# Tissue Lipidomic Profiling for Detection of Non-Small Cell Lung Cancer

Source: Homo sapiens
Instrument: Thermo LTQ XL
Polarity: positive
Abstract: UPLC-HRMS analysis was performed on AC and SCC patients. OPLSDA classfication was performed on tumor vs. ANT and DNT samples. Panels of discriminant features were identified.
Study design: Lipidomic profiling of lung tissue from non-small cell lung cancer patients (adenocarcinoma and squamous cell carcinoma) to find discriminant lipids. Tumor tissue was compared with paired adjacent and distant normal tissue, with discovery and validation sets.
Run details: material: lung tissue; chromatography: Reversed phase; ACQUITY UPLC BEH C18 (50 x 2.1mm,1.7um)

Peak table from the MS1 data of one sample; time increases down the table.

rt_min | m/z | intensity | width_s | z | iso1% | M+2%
7.15 | 768.6629 | 4.0e6 | 22 | - | - | -
7.15 | 768.6492 | 3.4e6 | 17 | - | - | -
7.15 | 828.6655 | 1.5e6 | 19 | - | - | -
7.15 | 662.5718 | 1.4e6 | 61 | - | - | -
7.15 | 781.5552 | 1.3e6 | 34 | - | - | -
7.15 | 769.5187 | 1.3e6 | 12 | - | - | -
7.15 | 192.3955 | 9.2e5 | 20 | - | - | -
7.15 | 780.6335 | 8.8e5 | 9 | - | - | -
7.18 | 808.6433 | 1.1e6 | 10 | - | - | -
7.20 | 576.5059 | 2.7e6 | 25 | - | - | -
7.20 | 192.1445 | 1.7e6 | 19 | - | - | -
7.20 | 768.0187 | 8.1e5 | 13 | - | - | -
7.22 | 791.5762 | 1.7e6 | 15 | - | - | -
7.22 | 768.6833 | 1.3e6 | 8 | 2 | 91 | -
7.22 | 795.2200 | 1.1e6 | 8 | - | - | -
7.22 | 198.8992 | 9.9e5 | 18 | - | - | -
7.22 | 185.6316 | 6.1e5 | 12 | - | - | -
7.24 | 827.6618 | 2.2e6 | 31 | - | - | -
7.24 | 198.6483 | 1.4e6 | 17 | - | - | -
7.24 | 841.5673 | 1.2e6 | 8 | - | - | -
7.26 | 765.5263 | 1.6e6 | 42 | - | - | -
7.26 | 743.6093 | 1.2e6 | 17 | - | - | -
7.28 | 601.5179 | 6.7e6 | 32 | - | - | -
7.28 | 794.6668 | 2.3e6 | 12 | - | - | -
7.28 | 114.0915 | 1.1e6 | 22 | - | - | -
7.28 | 383.3302 | 9.1e5 | 10 | - | - | -
7.30 | 800.5561 | 2.3e6 | 22 | - | - | -
7.30 | 522.5236 | 1.4e6 | 15 | - | - | -
7.33 | 826.5574 | 1.6e6 | 30 | - | - | -
7.33 | 759.1334 | 7.6e5 | 13 | - | - | -
7.35 | 860.6157 | 3.8e6 | 18 | - | - | -
7.35 | 602.5219 | 3.3e6 | 25 | - | - | -
7.35 | 823.6327 | 1.0e6 | 10 | - | - | -
7.35 | 736.5274 | 9.9e5 | 21 | - | - | -
7.37 | 801.5594 | 1.3e6 | 21 | 1 | 66 | -
7.39 | 864.5659 | 5.0e6 | 42 | - | - | -
7.39 | 341.3047 | 4.8e6 | 26 | 1 | 27 | -
7.40 | 886.5795 | 3.1e6 | 24 | - | - | -
7.40 | 930.6033 | 8.9e5 | 9 | - | - | -
7.42 | 815.5571 | 4.4e6 | 47 | - | - | -
7.42 | 791.5501 | 3.3e6 | 26 | - | - | -
7.44 | 337.2733 | 2.1e6 | 29 | - | - | -
7.44 | 202.6471 | 1.0e6 | 16 | - | - | -
7.48 | 754.5369 | 1.8e6 | 22 | - | - | -
7.48 | 864.6356 | 1.3e6 | 11 | - | - | -
7.48 | 638.5711 | 7.3e5 | 11 | - | - | -
7.50 | 338.3413 | 7.0e6 | 28 | 1 | 25 | -
7.50 | 862.6305 | 6.4e6 | 17 | - | - | -
7.50 | 313.2733 | 3.1e6 | 27 | - | - | -
7.50 | 452.3213 | 1.4e6 | 16 | - | - | -
7.50 | 122.1256 | 1.3e6 | 23 | - | - | -
7.50 | 654.5539 | 9.8e5 | 22 | - | - | -
7.51 | 384.3467 | 3.0e6 | 31 | - | - | -
7.51 | 832.5828 | 1.6e6 | 25 | - | - | -
7.51 | 149.0231 | 7.8e5 | 16 | - | - | -
7.51 | 186.1446 | 6.4e5 | 12 | - | - | -
7.53 | 102.0917 | 3.6e6 | 27 | - | - | -
7.53 | 806.6041 | 1.9e6 | 11 | - | - | -
7.53 | 607.3910 | 1.9e6 | 8 | - | - | -
7.53 | 280.2631 | 7.9e5 | 16 | - | - | -
7.55 | 708.5111 | 1.7e6 | 10 | - | - | -
7.55 | 738.6214 | 9.9e5 | 8 | - | - | -
7.55 | 274.2737 | 9.1e5 | 8 | - | - | -
7.57 | 327.0778 | 4.8e6 | 10 | 1 | 22 | -
7.57 | 863.6326 | 3.9e6 | 18 | - | - | -
7.57 | 484.2817 | 3.6e6 | 14 | 1 | 27 | -
7.57 | 361.2732 | 2.1e6 | 15 | - | - | -
7.57 | 728.5401 | 2.1e6 | 21 | - | - | -
7.57 | 694.4949 | 1.7e6 | 9 | 1 | 58 | -
7.57 | 846.6358 | 1.6e6 | 18 | - | - | -
7.59 | 658.5396 | 7.5e6 | 10 | 1 | 50 | -
7.59 | 777.5600 | 6.4e6 | 25 | - | - | -
7.59 | 181.1289 | 1.5e6 | 24 | - | - | -
7.59 | 608.3942 | 1.1e6 | 10 | - | - | -
7.59 | 786.5304 | 1.1e6 | 10 | - | - | -
7.61 | 583.5081 | 6.4e6 | 18 | 1 | 47 | -
7.61 | 502.2923 | 5.0e6 | 23 | 1 | 36 | -
7.61 | 747.5164 | 1.4e6 | 15 | - | - | -
7.61 | 181.3799 | 7.1e5 | 9 | - | - | -
7.63 | 720.6070 | 3.6e6 | 14 | - | - | -
7.65 | 502.4979 | 3.7e6 | 9 | - | - | -
7.65 | 1076.0307 | 1.6e6 | 7 | - | - | -
7.67 | 264.2680 | 4.2e6 | 9 | - | - | -
7.67 | 368.4247 | 2.0e6 | 35 | - | - | -
7.67 | 609.5237 | 1.9e6 | 14 | - | - | -
7.67 | 746.5096 | 1.7e6 | 19 | - | - | -
7.67 | 364.2606 | 1.4e6 | 16 | - | - | -
7.69 | 114.0915 | 9.5e5 | 8 | - | - | -
7.71 | 772.5241 | 1.2e6 | 6 | - | - | -
7.76 | 734.0439 | 3.2e6 | 6 | - | - | -
7.76 | 734.0057 | 2.6e6 | 10 | 1 | 58 | -
7.76 | 122.0812 | 7.1e5 | 6 | - | - | -
7.80 | 734.7900 | 2.5e6 | 10 | 3 | 194 | -
7.80 | 184.1412 | 7.9e5 | 21 | - | - | -
7.82 | 183.6395 | 7.6e6 | 30 | - | - | -
7.82 | 735.4847 | 2.8e6 | 33 | - | - | -
7.82 | 183.8903 | 2.6e6 | 31 | - | - | -
7.82 | 183.7668 | 1.1e6 | 18 | - | - | -
7.86 | 734.6761 | 4.0e6 | 22 | - | - | -
7.88 | 121.1224 | 6.6e6 | 7 | - | - | -
7.88 | 754.5349 | 2.4e6 | 15 | - | - | -
7.88 | 907.6101 | 1.7e6 | 14 | - | - | -
7.88 | 889.5772 | 1.5e6 | 8 | - | - | -
7.90 | 629.5477 | 3.3e6 | 15 | 1 | 49 | -
7.90 | 564.5335 | 1.9e6 | 14 | - | - | -
7.90 | 735.4659 | 1.5e6 | 14 | - | - | -
7.90 | 340.2926 | 1.3e6 | 9 | - | - | -
7.92 | 735.0941 | 2.3e6 | 8 | - | - | -
7.94 | 755.5378 | 1.1e6 | 17 | - | - | -
7.96 | 734.4619 | 3.7e6 | 22 | - | - | -
7.96 | 185.0572 | 3.2e6 | 30 | - | - | -
7.96 | 546.5251 | 1.5e6 | 13 | - | - | -
7.96 | 760.0098 | 1.3e6 | 6 | - | - | -
8.01 | 764.5973 | 6.3e6 | 26 | - | - | -
8.03 | 778.5664 | 2.5e6 | 33 | - | - | -
8.03 | 760.4727 | 2.0e6 | 28 | - | - | -
8.03 | 746.5342 | 1.6e6 | 17 | - | - | -
8.03 | 817.5642 | 1.0e6 | 13 | - | - | -
8.05 | 121.1224 | 5.7e6 | 7 | - | - | -
8.05 | 735.1192 | 2.7e6 | 18 | 2 | 114 | -
8.05 | 226.1200 | 1.2e6 | 65 | - | - | -
8.07 | 760.6429 | 7.7e6 | 24 | - | - | -
8.07 | 184.0674 | 8.0e5 | 9 | - | - | -
8.11 | 734.0307 | 2.6e6 | 6 | - | - | -
8.11 | 190.3941 | 1.5e6 | 32 | - | - | -
8.13 | 816.5625 | 4.4e6 | 24 | - | - | -
8.13 | 810.5206 | 2.5e6 | 23 | - | - | -
8.13 | 730.5376 | 2.3e6 | 22 | 1 | 74 | -
8.13 | 706.5743 | 1.3e6 | 22 | 1 | 66 | -
8.15 | 760.5125 | 7.7e6 | 25 | 1 | 44 | -
8.15 | 760.4523 | 1.2e6 | 13 | - | - | -
8.17 | 765.6017 | 1.3e6 | 14 | - | - | -
8.19 | 190.1433 | 3.3e6 | 30 | - | - | -
8.19 | 735.1012 | 2.1e6 | 12 | - | - | -
8.19 | 763.5410 | 1.4e6 | 23 | - | - | -
8.20 | 767.5376 | 1.0e6 | 8 | - | - | -
8.22 | 782.6040 | 4.3e6 | 15 | - | - | -
8.22 | 761.1647 | 2.2e6 | 25 | - | - | -
8.22 | 202.6469 | 1.3e6 | 24 | - | - | -
8.22 | 202.8978 | 7.3e5 | 15 | - | - | -
8.24 | 721.5593 | 9.6e5 | 7 | - | - | -
8.26 | 124.9999 | 4.9e6 | 100 | - | - | -
8.26 | 760.4928 | 3.7e6 | 28 | - | - | -
8.26 | 818.6022 | 3.0e6 | 22 | 1 | 54 | -
8.28 | 716.5194 | 5.0e6 | 18 | 1 | 48 | -
8.28 | 610.1822 | 1.3e6 | 17 | - | - | -
8.28 | 736.1213 | 1.2e6 | 10 | - | - | -
8.30 | 742.5721 | 2.6e6 | 29 | 1 | 56 | -
8.30 | 783.6050 | 1.7e6 | 18 | - | - | -
8.30 | 761.0058 | 7.9e5 | 13 | - | - | -
8.32 | 932.6230 | 1.5e6 | 23 | - | - | -
8.36 | 546.5249 | 1.1e6 | 17 | - | - | -
8.40 | 728.5475 | 5.0e6 | 27 | - | - | -
8.40 | 786.5031 | 4.5e6 | 27 | - | - | -
8.40 | 773.5849 | 2.0e6 | 36 | - | - | -
8.40 | 862.6294 | 1.8e6 | 40 | - | - | -
8.40 | 933.6273 | 1.2e6 | 14 | - | - | -
8.42 | 655.5665 | 3.1e6 | 31 | - | - | -
8.42 | 786.4819 | 3.0e6 | 22 | - | - | -
8.42 | 339.3447 | 1.0e6 | 8 | - | - | -
8.42 | 538.5384 | 7.4e5 | 8 | - | - | -
8.44 | 740.5187 | 1.4e6 | 52 | - | - | -
8.44 | 609.5238 | 9.3e5 | 9 | - | - | -
8.45 | 785.9946 | 2.8e6 | 10 | 1 | 62 | -
8.45 | 905.5933 | 2.5e6 | 48 | - | - | -
8.45 | 843.5818 | 1.9e6 | 25 | - | - | -
8.45 | 703.5433 | 1.4e6 | 32 | - | - | -
8.47 | 656.5703 | 1.6e6 | 31 | - | - | -
8.47 | 791.6137 | 1.2e6 | 16 | - | - | -
8.49 | 196.6471 | 4.9e6 | 27 | 2 | 17 | -
8.49 | 788.1991 | 1.3e6 | 16 | - | - | -
8.49 | 863.6327 | 1.2e6 | 7 | - | - | -
8.51 | 834.6015 | 4.1e6 | 36 | 1 | 58 | -
8.51 | 809.5898 | 3.9e6 | 29 | - | - | -
8.51 | 196.8979 | 2.2e6 | 27 | - | - | -
8.51 | 767.5372 | 1.3e6 | 16 | - | - | -
8.53 | 787.5058 | 2.2e6 | 14 | - | - | -
8.53 | 760.4923 | 1.4e6 | 21 | - | - | -
8.53 | 568.5653 | 1.3e6 | 16 | - | - | -
8.55 | 658.5409 | 2.7e6 | 24 | - | - | -
8.55 | 786.4614 | 1.4e6 | 13 | - | - | -
8.55 | 122.1257 | 8.5e5 | 9 | - | - | -
8.57 | 786.7190 | 1.9e6 | 14 | - | - | -
8.57 | 734.4814 | 1.9e6 | 37 | - | - | -
8.57 | 888.5675 | 1.5e6 | 21 | - | - | -
8.57 | 665.4586 | 1.5e6 | 51 | - | - | -
8.57 | 518.4936 | 8.4e5 | 13 | - | - | -
8.57 | 118.0863 | 8.4e5 | 13 | - | - | -
8.59 | 812.5434 | 7.0e6 | 39 | 1 | 47 | -
8.59 | 904.5881 | 3.9e6 | 44 | - | - | -
8.59 | 680.4775 | 3.5e6 | 27 | 1 | 63 | -
8.59 | 836.5452 | 2.1e6 | 24 | 1 | 79 | -
8.59 | 659.5413 | 1.9e6 | 17 | - | - | -
8.59 | 880.5881 | 1.8e6 | 32 | - | - | -
8.59 | 856.5913 | 1.5e6 | 23 | - | - | -
8.59 | 864.5706 | 1.2e6 | 12 | - | - | -
8.59 | 548.5407 | 8.6e5 | 8 | - | - | -
8.61 | 808.5834 | 7.0e6 | 35 | - | - | -
8.61 | 684.5536 | 1.5e6 | 17 | - | - | -
8.61 | 634.5382 | 1.4e6 | 48 | - | - | -
8.63 | 764.5419 | 5.5e6 | 29 | 1 | 56 | -
8.63 | 578.5223 | 3.1e6 | 35 | - | - | -
8.63 | 762.5305 | 2.2e6 | 15 | - | - | -
8.63 | 887.5639 | 2.1e6 | 39 | - | - | -
8.63 | 660.5526 | 1.7e6 | 16 | - | - | -
8.63 | 339.3449 | 1.6e6 | 28 | - | - | -
8.63 | 741.5500 | 1.6e6 | 17 | - | - | -
8.63 | 537.5356 | 1.3e6 | 36 | - | - | -
8.63 | 729.5546 | 8.5e5 | 13 | - | - | -
8.65 | 551.5031 | 2.7e6 | 35 | 1 | 57 | -
8.65 | 728.6013 | 2.3e6 | 15 | - | - | -
8.65 | 717.5901 | 1.2e6 | 42 | - | - | -
8.65 | 751.5919 | 1.1e6 | 13 | - | - | -
8.65 | 780.5882 | 1.1e6 | 16 | - | - | -
8.65 | 756.5839 | 9.3e5 | 12 | - | - | -
8.65 | 788.2137 | 8.5e5 | 8 | - | - | -
8.65 | 313.2734 | 7.2e5 | 18 | - | - | -
8.67 | 844.6505 | 1.6e6 | 23 | - | - | -
8.67 | 502.2924 | 1.2e6 | 27 | - | - | -
8.67 | 730.5396 | 1.0e6 | 14 | - | - | -
8.69 | 772.6136 | 1.0e6 | 22 | - | - | -
8.70 | 758.5998 | 1.4e6 | 18 | - | - | -
8.70 | 564.5333 | 6.8e5 | 16 | - | - | -
8.72 | 824.6124 | 1.8e6 | 25 | - | - | -
8.72 | 840.6343 | 8.7e5 | 8 | - | - | -
8.74 | 627.5338 | 7.6e6 | 49 | - | - | -
8.74 | 765.5597 | 2.1e6 | 9 | - | - | -
8.78 | 759.6295 | 1.2e6 | 12 | - | - | -
8.80 | 764.5543 | 3.5e6 | 17 | - | - | -
8.80 | 688.5273 | 9.9e5 | 9 | - | - | -
8.82 | 628.5386 | 3.7e6 | 39 | - | - | -
8.84 | 534.5242 | 2.1e6 | 20 | 1 | 35 | -
8.84 | 735.1074 | 1.2e6 | 10 | - | - | -
8.84 | 783.6046 | 7.6e5 | 9 | - | - | -
8.88 | 768.4795 | 1.8e6 | 17 | - | - | -
8.88 | 553.5380 | 1.2e6 | 18 | - | - | -
8.88 | 718.4708 | 1.0e6 | 9 | - | - | -
8.88 | 114.0915 | 8.0e5 | 8 | - | - | -
8.90 | 721.5478 | 2.7e6 | 25 | - | - | -
8.90 | 518.4936 | 6.0e5 | 9 | - | - | -
8.94 | 718.6395 | 1.4e6 | 9 | - | - | -
8.94 | 734.0396 | 1.1e6 | 13 | - | - | -
8.94 | 179.6408 | 7.9e5 | 20 | - | - | -
8.95 | 552.5351 | 2.4e6 | 16 | - | - | -
8.95 | 735.1183 | 1.4e6 | 44 | - | - | -
8.95 | 192.1354 | 9.1e5 | 27 | - | - | -
8.97 | 632.5682 | 8.9e5 | 16 | - | - | -
8.99 | 880.5872 | 7.5e5 | 12 | - | - | -
9.05 | 845.6720 | 9.4e5 | 10 | - | - | -
9.05 | 689.1973 | 7.0e5 | 8 | - | - | -
9.12 | 835.6673 | 3.9e6 | 26 | - | - | -
9.12 | 734.0258 | 8.9e5 | 19 | - | - | -
9.12 | 773.5858 | 8.7e5 | 14 | - | - | -
9.12 | 837.5450 | 6.4e5 | 9 | - | - | -
9.14 | 760.6427 | 1.8e6 | 23 | - | - | -
9.14 | 777.6052 | 1.2e6 | 31 | - | - | -
9.14 | 905.5937 | 1.2e6 | 37 | - | - | -
9.16 | 790.6189 | 1.9e6 | 10 | - | - | -
9.16 | 688.1998 | 1.6e6 | 17 | - | - | -
9.16 | 914.6610 | 1.3e6 | 17 | - | - | -
9.16 | 741.5601 | 6.4e5 | 9 | - | - | -
9.18 | 797.6531 | 7.2e6 | 11 | - | - | -
9.18 | 785.6512 | 4.2e6 | 25 | - | - | -
9.20 | 836.6690 | 2.2e6 | 20 | 1 | 43 | -
9.20 | 197.6368 | 8.9e5 | 57 | - | - | -
9.20 | 226.1200 | 7.6e5 | 14 | - | - | -
9.22 | 203.1511 | 6.9e5 | 15 | - | - | -
9.24 | 824.6117 | 4.2e6 | 27 | 1 | 66 | -
9.24 | 114.0915 | 1.1e6 | 32 | - | - | -
9.24 | 548.5401 | 8.9e5 | 22 | - | - | -
9.27 | 798.6582 | 3.8e6 | 18 | 1 | 30 | -
9.27 | 777.6439 | 2.5e6 | 38 | - | - | -
9.29 | 720.6567 | 2.6e6 | 23 | - | - | -
9.29 | 772.5792 | 2.0e6 | 22 | - | - | -
9.29 | 846.6348 | 1.2e6 | 39 | - | - | -
9.31 | 180.3957 | 5.2e5 | 14 | - | - | -
9.33 | 389.3044 | 8.3e5 | 13 | - | - | -
9.33 | 802.5737 | 7.8e5 | 7 | - | - | -
9.35 | 714.5424 | 2.2e6 | 36 | 1 | 51 | -
9.35 | 530.3240 | 2.1e6 | 19 | - | - | -
9.35 | 180.1447 | 1.2e6 | 33 | - | - | -
9.35 | 617.5132 | 1.2e6 | 41 | - | - | -
9.35 | 806.5755 | 7.5e5 | 11 | - | - | -
9.36 | 803.6615 | 3.6e6 | 38 | 1 | 57 | 21
9.36 | 512.3135 | 9.5e5 | 22 | - | - | -
9.36 | 186.8994 | 6.3e5 | 18 | - | - | -
9.38 | 771.6377 | 3.0e6 | 27 | - | - | -
9.38 | 778.6486 | 1.7e6 | 49 | - | - | -
9.42 | 724.6015 | 1.6e6 | 29 | - | - | -
9.42 | 552.5358 | 1.3e6 | 11 | - | - | -
9.44 | 186.6485 | 1.4e6 | 25 | - | - | -
9.44 | 782.6018 | 1.3e6 | 36 | - | - | -
9.44 | 823.6745 | 8.0e5 | 7 | - | - | -
9.44 | 188.1368 | 7.1e5 | 17 | - | - | -
9.46 | 756.5497 | 1.7e6 | 24 | - | - | -
9.46 | 746.5349 | 1.1e6 | 37 | - | - | -
9.46 | 524.5397 | 9.7e5 | 7 | - | - | -
9.47 | 747.5557 | 2.8e6 | 27 | - | - | -
9.47 | 746.6758 | 2.4e6 | 14 | - | - | -
9.47 | 746.6615 | 1.6e6 | 9 | 2 | 58 | -
9.47 | 637.5524 | 1.0e6 | 9 | - | - | -
9.47 | 644.5336 | 7.1e5 | 21 | - | - | -
9.49 | 747.5663 | 2.7e6 | 29 | - | - | -
9.49 | 886.6673 | 2.2e6 | 21 | - | - | -
9.49 | 914.6106 | 1.8e6 | 27 | 1 | 57 | -
9.51 | 838.5598 | 3.2e6 | 28 | - | - | -
9.51 | 790.6352 | 1.6e6 | 14 | - | - | -
9.51 | 766.5362 | 1.6e6 | 32 | - | - | -
9.51 | 720.6433 | 1.5e6 | 23 | - | - | -
9.51 | 199.1523 | 7.5e5 | 27 | - | - | -
9.53 | 769.5916 | 4.4e6 | 30 | - | - | -
9.53 | 843.5930 | 3.2e6 | 20 | - | - | -
9.53 | 808.6205 | 1.8e6 | 28 | - | - | -
9.53 | 880.5890 | 9.8e5 | 23 | - | - | -
9.56 | 604.5369 | 3.4e6 | 37 | - | - | -
9.56 | 809.5896 | 2.9e6 | 27 | - | - | -
9.56 | 805.5777 | 2.8e6 | 31 | - | - | -
9.56 | 764.5554 | 2.7e6 | 28 | 1 | 69 | -
9.56 | 764.6393 | 2.0e6 | 40 | - | - | -
9.56 | 890.6612 | 1.4e6 | 31 | - | - | -
9.56 | 643.5288 | 1.2e6 | 35 | - | - | -
9.56 | 518.4930 | 6.9e5 | 12 | - | - | -
9.58 | 662.5633 | 2.3e6 | 27 | - | - | -
9.58 | 832.6889 | 1.5e6 | 20 | - | - | -
9.58 | 738.6229 | 1.1e6 | 48 | - | - | -
9.58 | 665.4597 | 1.1e6 | 47 | - | - | -
9.60 | 550.5557 | 1.6e6 | 14 | - | - | -
9.60 | 826.6275 | 1.4e6 | 19 | - | - | -
9.60 | 835.6027 | 1.3e6 | 39 | - | - | -
9.60 | 866.6530 | 1.1e6 | 33 | - | - | -
9.62 | 814.5602 | 6.5e6 | 32 | 1 | 59 | -
9.62 | 844.6515 | 1.2e6 | 15 | - | - | -
9.62 | 820.5848 | 1.2e6 | 13 | - | - | -
9.62 | 757.5860 | 1.0e6 | 19 | - | - | -
9.62 | 658.5410 | 7.3e5 | 20 | - | - | -
9.64 | 842.5887 | 5.4e6 | 33 | - | - | -
9.64 | 686.5706 | 2.7e6 | 28 | - | - | -
9.64 | 734.4999 | 2.5e6 | 24 | - | - | -
9.64 | 818.5790 | 2.1e6 | 38 | - | - | -
9.64 | 748.5272 | 1.7e6 | 41 | - | - | -
9.64 | 717.5251 | 1.2e6 | 7 | - | - | -
9.64 | 891.6648 | 1.2e6 | 8 | - | - | -
9.64 | 767.5405 | 1.0e6 | 36 | - | - | -
9.64 | 765.6427 | 8.7e5 | 39 | - | - | -
9.66 | 680.4795 | 2.8e6 | 52 | - | - | -
9.66 | 578.5221 | 1.7e6 | 19 | - | - | -
9.66 | 631.5647 | 1.7e6 | 41 | - | - | -
9.66 | 522.5971 | 1.1e6 | 31 | - | - | -
9.66 | 860.6113 | 7.6e5 | 11 | - | - | -
9.66 | 183.8904 | 7.1e5 | 23 | - | - | -
9.68 | 804.5726 | 5.2e6 | 31 | - | - | -
9.68 | 732.5851 | 4.2e6 | 16 | 1 | 43 | -
9.68 | 789.5483 | 3.5e6 | 21 | - | - | -
9.68 | 541.5382 | 1.4e6 | 36 | - | - | -
9.68 | 757.5537 | 1.2e6 | 18 | - | - | -
9.68 | 655.5658 | 7.4e5 | 8 | - | - | -
9.71 | 706.5375 | 7.3e6 | 56 | 1 | 49 | 11
9.71 | 864.6463 | 4.7e6 | 48 | - | - | -
9.71 | 341.3047 | 2.9e6 | 20 | - | - | -
9.71 | 629.5491 | 1.9e6 | 18 | - | - | -
9.71 | 734.6364 | 1.7e6 | 9 | - | - | -
9.71 | 687.5742 | 1.5e6 | 16 | - | - | -
9.71 | 762.5297 | 1.4e6 | 40 | - | - | -
9.73 | 743.5750 | 1.3e6 | 62 | - | - | -
9.73 | 740.5212 | 1.1e6 | 49 | - | - | -
9.73 | 226.1199 | 6.5e5 | 18 | - | - | -
9.75 | 783.5730 | 7.1e6 | 101 | - | - | -
9.75 | 705.5862 | 4.9e6 | 41 | - | - | -
9.75 | 773.5827 | 1.5e6 | 21 | - | - | -
9.75 | 717.5908 | 9.9e5 | 29 | - | - | -
9.75 | 906.6026 | 9.0e5 | 9 | - | - | -
9.77 | 716.5551 | 1.3e6 | 30 | - | - | -
9.77 | 735.5041 | 1.1e6 | 14 | - | - | -
9.79 | 384.3468 | 4.5e6 | 44 | - | - | -
9.79 | 862.6294 | 2.1e6 | 18 | 1 | 51 | -
9.79 | 801.6482 | 1.7e6 | 28 | - | - | -
9.79 | 554.5509 | 8.0e5 | 15 | - | - | -
9.81 | 339.3450 | 2.2e6 | 49 | - | - | -
9.81 | 764.5570 | 2.0e6 | 11 | - | - | -
9.81 | 759.6054 | 1.5e6 | 10 | - | - | -
9.81 | 802.6514 | 1.5e6 | 18 | - | - | -
9.81 | 454.2926 | 1.2e6 | 11 | - | - | -
9.81 | 369.4282 | 9.9e5 | 18 | - | - | -
9.81 | 383.3305 | 6.5e5 | 21 | - | - | -
9.83 | 313.2733 | 3.4e6 | 22 | - | - | -
9.83 | 337.2733 | 2.6e6 | 22 | 1 | 27 | -
9.83 | 575.5028 | 2.4e6 | 18 | 1 | 46 | -
9.83 | 274.2736 | 7.2e5 | 18 | - | - | -
9.86 | 865.6497 | 2.9e6 | 24 | - | - | -
9.86 | 681.4831 | 1.6e6 | 52 | - | - | -
9.86 | 797.5845 | 1.6e6 | 9 | - | - | -
9.86 | 228.1957 | 1.0e6 | 10 | - | - | -
9.88 | 874.6675 | 1.7e6 | 43 | - | - | -
9.88 | 706.5921 | 1.6e6 | 26 | - | - | -
9.88 | 753.1160 | 1.2e6 | 7 | 1 | 51 | -
9.90 | 484.2819 | 3.8e6 | 28 | - | - | -
9.90 | 753.6341 | 2.2e6 | 21 | - | - | -
9.90 | 615.4956 | 1.6e6 | 11 | - | - | -
9.90 | 601.5186 | 1.4e6 | 32 | - | - | -
9.90 | 340.2926 | 1.1e6 | 47 | - | - | -
